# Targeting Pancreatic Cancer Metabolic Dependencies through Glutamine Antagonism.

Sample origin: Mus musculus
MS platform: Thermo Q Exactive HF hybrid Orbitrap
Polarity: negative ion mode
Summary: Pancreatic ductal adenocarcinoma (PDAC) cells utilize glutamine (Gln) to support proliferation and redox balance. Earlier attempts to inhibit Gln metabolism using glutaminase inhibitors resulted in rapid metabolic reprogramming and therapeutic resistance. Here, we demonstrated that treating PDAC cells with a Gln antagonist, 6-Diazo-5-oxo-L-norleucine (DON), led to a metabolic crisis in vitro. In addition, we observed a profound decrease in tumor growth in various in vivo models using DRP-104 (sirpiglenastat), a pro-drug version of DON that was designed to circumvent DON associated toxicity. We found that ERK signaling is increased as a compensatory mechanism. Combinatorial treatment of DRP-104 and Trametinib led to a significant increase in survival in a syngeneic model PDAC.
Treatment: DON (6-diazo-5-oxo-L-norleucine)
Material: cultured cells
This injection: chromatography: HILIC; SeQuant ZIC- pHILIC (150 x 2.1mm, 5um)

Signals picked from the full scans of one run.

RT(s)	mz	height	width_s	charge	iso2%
697	191.0554	3.5e4	19	-	-
697	341.1076	3.4e4	15	-	-
697	115.0388	3.1e4	17	-	-
699	249.0211	5.9e4	12	-	-
700	122.0428	6.1e4	11	-	-
700	145.0495	4.1e4	36	-	-
700	414.1267	3.0e4	15	-	-
701	123.9804	1.7e5	10	-	-
701	297.9718	7.0e4	15	-	-
701	143.0337	3.3e4	44	-	-
701	163.9989	2.8e4	13	-	-
703	122.0212	1.4e5	5	-	-
703	214.8318	9.9e4	74	-	-
703	335.0939	9.4e4	20	-	-
703	78.0927	6.2e4	12	-	-
703	78.1046	5.7e4	8	-	-
703	375.9488	5.3e4	14	-	-
703	161.0558	5.2e4	12	-	-
703	111.0076	5.1e4	16	-	-
703	329.1229	4.8e4	77	-	-
703	466.1221	4.3e4	14	-	-
703	225.9982	4.1e4	16	-	-
703	78.1158	3.8e4	12	-	-
703	100.9842	3.6e4	8	-	-
703	78.0707	3.0e4	16	-	-
703	122.0650	3.0e4	6	-	-
703	417.9994	2.8e4	9	-	-
703	600.0684	2.8e4	13	-	-
704	135.9697	1.1e5	75	-	-
704	78.0819	8.7e4	7	-	-
704	223.7974	8.0e4	93	-	-
704	225.7949	4.2e4	75	-	-
705	295.0925	9.3e4	16	1	-
705	315.0230	7.2e4	8	-	-
705	78.1043	6.6e4	6	-	-
705	157.0497	5.2e4	18	-	-
705	113.0343	4.3e4	11	-	-
705	299.0550	3.4e4	11	-	-
705	443.1390	2.7e4	19	-	-
707	193.0343	7.1e4	16	-	-
707	145.9804	4.6e4	16	-	-
707	102.0187	3.7e4	6	-	-
707	208.0194	3.4e4	11	-	-
707	78.0996	3.0e4	14	-	-
707	204.0501	2.9e4	16	-	-
707	78.1022	2.9e4	10	-	-
707	497.0925	2.8e4	15	-	-
707	166.0217	2.7e4	11	-	-
707	423.0286	2.6e4	24	-	-
708	147.0415	1.2e5	16	-	-
708	78.0938	8.5e4	10	-	-
708	357.1323	7.7e4	16	-	-
708	182.0448	5.4e4	15	-	-
708	114.9004	4.3e4	67	-	-
708	335.0733	4.2e4	8	-	-
708	146.4285	3.7e4	13	-	-
708	78.0981	3.4e4	16	-	-
708	185.0812	3.4e4	59	-	-
708	78.1026	3.2e4	10	-	-
708	106.0396	3.0e4	15	-	-
708	122.0374	2.9e4	10	-	-
708	122.0318	2.8e4	9	-	-
708	146.0235	2.6e4	13	-	-
710	122.0216	1.4e5	7	-	-
710	304.1140	1.1e5	12	1	-
710	121.9987	9.8e4	16	-	-
710	195.9990	6.2e4	63	-	-
710	151.0617	5.3e4	9	-	-
710	248.0223	5.1e4	12	-	-
710	331.0537	4.7e4	11	-	-
710	129.0179	4.5e4	16	-	-
710	195.0288	3.7e4	12	-	-
710	143.1068	3.0e4	12	-	-
710	142.0249	3.0e4	44	-	-
710	129.0309	2.6e4	12	-	-
711	200.0555	1.6e5	17	-	-
711	122.0436	1.0e5	7	-	-
711	78.0934	9.4e4	13	-	-
711	78.0822	9.3e4	7	-	-
711	147.0799	8.5e4	14	-	-
711	78.1049	8.1e4	7	-	-
711	488.0816	6.5e4	11	-	-
711	359.0435	5.8e4	14	-	-
711	145.6282	5.1e4	17	-	-
711	146.4630	4.9e4	13	-	-
711	78.0714	3.5e4	14	-	-
711	468.1277	3.2e4	12	-	-
711	154.0622	2.6e4	11	-	-
712	188.9616	1.6e5	11	-	-
712	147.0422	1.5e5	15	-	-
712	121.9994	8.8e4	9	-	-
712	151.0552	8.6e4	11	-	-
712	266.9390	8.1e4	12	-	-
712	280.0192	7.5e4	11	-	-
712	247.0925	5.8e4	12	-	-
712	78.1167	4.1e4	5	-	-
712	343.0754	3.7e4	8	-	-
712	78.0712	3.5e4	7	-	-
712	146.5852	3.5e4	14	-	-
712	121.9770	3.3e4	9	-	-
712	281.9827	3.3e4	6	-	-
712	122.0661	3.0e4	12	-	-
714	321.0937	1.6e5	12	-	-
714	152.0930	1.5e5	11	-	-
714	122.0229	1.1e5	18	-	-
714	107.9330	5.5e4	16	-	-
714	188.0665	4.7e4	14	-	-
714	145.5066	3.9e4	15	-	-
714	216.8295	3.8e4	9	-	-
714	78.1005	3.1e4	33	-	-
714	78.9703	3.0e4	20	-	-
715	102.0737	1.4e5	14	-	-
715	78.0942	8.0e4	5	-	-
715	122.0449	7.3e4	7	-	-
715	78.0829	6.9e4	15	-	-
715	488.0890	6.3e4	19	-	-
715	78.1060	5.9e4	9	-	-
715	382.0990	4.2e4	12	-	-
715	171.0050	3.1e4	18	-	-
715	78.1172	3.0e4	12	-	-
716	102.0363	1.4e5	15	-	-
716	152.0249	1.3e5	12	-	-
716	147.0161	7.7e4	15	-	-
716	122.0002	7.6e4	9	-	-
716	78.0835	5.6e4	8	-	-
716	560.0791	4.6e4	13	-	-
716	218.0659	4.6e4	25	-	-
716	329.1111	4.1e4	9	-	-
716	116.0703	3.6e4	59	-	-
716	98.9658	3.3e4	10	-	-
716	265.0821	3.3e4	16	-	-
718	94.9627	1.0e5	38	-	-
718	78.0948	7.8e4	23	-	-
718	165.9780	7.1e4	23	-	-
718	195.9991	5.7e4	37	-	-
718	365.0718	5.7e4	10	-	-
718	140.0706	3.9e4	16	-	-
718	239.1391	3.1e4	103	-	-
718	189.0394	2.8e4	33	-	-
719	321.1292	1.2e5	15	-	-
719	122.0452	6.5e4	5	-	-
719	241.0108	6.3e4	15	-	-
719	148.0499	5.1e4	7	-	-
719	168.0416	3.1e4	23	-	-
719	159.0285	2.9e4	23	-	-
720	301.0641	5.9e4	10	-	-
720	78.1055	5.4e4	19	-	-
720	351.0924	4.7e4	9	-	-
720	205.0707	3.4e4	61	-	-
720	173.0450	3.1e4	10	-	-
720	143.0343	2.6e4	20	-	-
721	77.0272	8.7e4	6	-	-
721	267.0711	5.9e4	16	-	-
721	78.1068	5.3e4	15	-	-
721	167.0565	3.2e4	44	-	-
723	122.0261	7.2e4	7	-	-
723	122.0024	6.6e4	11	-	-
723	78.0853	5.9e4	7	-	-
723	322.1327	2.7e4	10	-	-
724	272.0534	1.8e5	14	-	-
724	122.9838	7.0e4	27	-	-
724	95.9603	6.6e4	27	-	-
724	88.0538	6.4e4	17	-	-
724	74.0348	4.7e4	14	-	-
724	214.1038	4.3e4	18	-	-
724	119.0287	4.3e4	16	-	-
724	140.0703	4.1e4	45	-	-
724	159.0213	4.1e4	15	-	-
724	191.0554	3.7e4	24	-	-
724	283.1037	3.5e4	16	-	-
724	168.0425	3.3e4	22	-	-
724	77.9684	3.2e4	45	-	-
724	166.0145	3.2e4	32	-	-
724	112.9843	3.0e4	37	-	-
724	92.0621	2.8e4	18	-	-
724	133.0596	2.6e4	14	-	-
726	71.0127	7.4e4	14	-	-
726	78.0845	6.0e4	8	-	-
726	78.1076	4.8e4	15	-	-
726	488.0971	4.5e4	7	-	-
726	169.0972	3.9e4	8	-	-
726	78.0960	3.7e4	12	-	-
726	78.0967	3.4e4	11	-	-
726	194.8675	3.4e4	35	-	-
726	168.0486	3.1e4	21	-	-
727	119.0158	1.3e5	12	-	-
727	77.0272	1.2e5	8	-	-
727	133.0264	7.1e4	10	-	-
727	122.0028	6.1e4	14	-	-
727	337.0771	4.6e4	12	-	-
727	78.1078	3.6e4	32	-	-
727	119.0292	3.6e4	12	-	-
727	130.0495	3.6e4	14	-	-
727	397.1129	3.5e4	12	-	-
727	297.0700	2.7e4	8	-	-
727	343.9938	2.7e4	19	-	-
729	136.0423	1.8e5	12	-	-
729	287.0489	1.6e5	10	1	-
729	292.0592	1.1e5	10	-	-
729	122.0237	9.5e4	8	-	-
